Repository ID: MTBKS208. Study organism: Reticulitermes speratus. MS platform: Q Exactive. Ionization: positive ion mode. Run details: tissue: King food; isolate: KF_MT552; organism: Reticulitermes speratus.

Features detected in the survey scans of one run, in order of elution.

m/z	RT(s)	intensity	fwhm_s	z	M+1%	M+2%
705.591	1981	1.0e5	11	1	36	-
287.238	1981	8.3e4	23	-	-	-
304.293	1981	6.4e4	13	-	-	-
543.452	1981	5.2e4	7	-	-	-
272.149	1981	4.4e4	227	-	-	-
304.304	1983	1.7e5	9	1	14	-
304.198	1983	1.2e5	23	-	-	-
352.197	1983	6.4e4	25	-	-	-
388.342	1983	5.1e4	128	-	-	-
676.299	1983	4.4e4	31	-	-	-
550.218	1983	4.4e4	91	-	-	-
482.260	1983	4.3e4	63	-	-	-
287.272	1983	4.1e4	34	-	-	-
796.526	1984	1.4e5	14	1	53	-
917.543	1984	8.2e4	12	-	-	-
399.264	1984	4.1e4	8	-	-	-
769.556	1986	8.2e4	15	1	47	-
768.589	1986	8.0e4	12	-	-	-
885.547	1986	5.3e4	8	-	-	-
388.196	1988	4.9e4	39	-	-	-
321.206	1990	4.2e4	85	-	-	-
267.159	1990	4.0e4	158	-	-	-
742.539	1992	1.6e5	12	1	40	-
768.552	1992	1.1e5	17	-	-	-
729.591	1992	9.6e4	13	-	-	-
638.609	1992	6.0e4	15	-	-	-
295.152	1992	4.2e4	76	-	-	-
559.434	1994	8.9e4	8	-	-	-
766.538	1994	5.1e4	10	-	-	-
721.558	1994	4.6e4	8	-	-	-
789.577	1996	1.2e5	8	-	-	-
409.383	1996	9.8e4	10	-	-	-
427.394	1996	8.5e4	11	-	-	-
287.238	1996	8.2e4	27	-	-	-
668.619	1996	6.4e4	10	-	-	-
490.265	1996	4.3e4	31	-	-	-
396.223	1996	4.2e4	188	-	-	-
724.572	1996	4.2e4	8	-	-	-
547.434	1996	4.2e4	17	-	-	-
304.191	1998	1.5e5	14	-	-	-
297.083	1998	4.3e4	85	-	-	-
542.478	2000	1.4e5	17	1	37	-
269.175	2000	4.3e4	146	-	-	-
442.404	2002	6.3e4	10	-	-	-
688.201	2002	5.6e4	91	-	-	-
473.132	2004	8.6e4	68	1	33	-
452.249	2004	8.5e4	12	-	-	-
306.154	2004	6.7e4	60	-	-	-
388.233	2004	6.3e4	19	-	-	-
874.556	2004	5.7e4	8	-	-	-
430.244	2004	5.3e4	23	-	-	-
241.204	2004	4.8e4	13	-	-	-
350.217	2004	4.6e4	70	-	-	-
835.242	2004	4.0e4	13	-	-	-
411.770	2006	2.4e5	12	2	38	-
547.400	2006	1.7e5	10	-	-	-
803.557	2006	1.4e5	8	2	82	-
807.067	2006	1.4e5	8	-	-	-
717.591	2006	1.2e5	14	-	-	-
904.538	2006	1.1e5	8	-	-	-
852.561	2006	1.0e5	8	1	77	-
868.537	2006	1.0e5	10	-	-	-
869.543	2006	9.9e4	8	-	-	-
811.605	2006	9.0e4	11	-	-	-
891.546	2006	8.4e4	10	-	-	-
886.509	2006	8.3e4	8	-	-	-
933.528	2006	8.2e4	8	-	-	-
434.239	2006	7.6e4	21	-	-	-
442.426	2006	6.8e4	12	-	-	-
302.234	2006	4.3e4	106	-	-	-
438.234	2006	4.0e4	58	-	-	-
304.189	2008	1.5e5	9	1	20	30
659.549	2008	1.5e5	13	1	59	-
304.314	2008	7.7e4	17	-	-	-
462.270	2008	7.1e4	10	-	-	-
678.508	2008	6.4e4	15	-	-	-
504.281	2008	5.3e4	66	-	-	-
885.525	2008	4.9e4	13	-	-	-
740.521	2010	8.0e4	15	-	-	-
304.297	2010	6.6e4	13	-	-	-
304.277	2011	8.2e4	160	-	-	-
596.169	2013	1.7e5	10	1	49	35
318.191	2013	1.2e5	946	-	-	-
450.270	2013	6.6e4	143	-	-	-
432.259	2013	6.1e4	183	-	-	-
335.222	2013	5.4e4	23	-	-	-
238.188	2013	4.0e4	79	-	-	-
409.383	2015	2.2e5	10	1	28	-
788.543	2015	2.2e5	17	1	37	-
768.552	2015	1.1e5	8	-	-	-
754.479	2015	8.2e4	16	-	-	-
533.341	2015	6.0e4	27	-	-	-
730.539	2015	5.4e4	8	-	-	-
378.978	2015	4.6e4	24	-	-	-
446.239	2015	4.6e4	44	-	-	-
304.310	2017	1.3e5	25	-	-	-
369.351	2017	9.6e4	12	-	-	-
304.282	2017	6.6e4	78	-	-	-
783.566	2019	6.8e4	8	-	-	-
477.224	2019	4.6e4	91	-	-	-
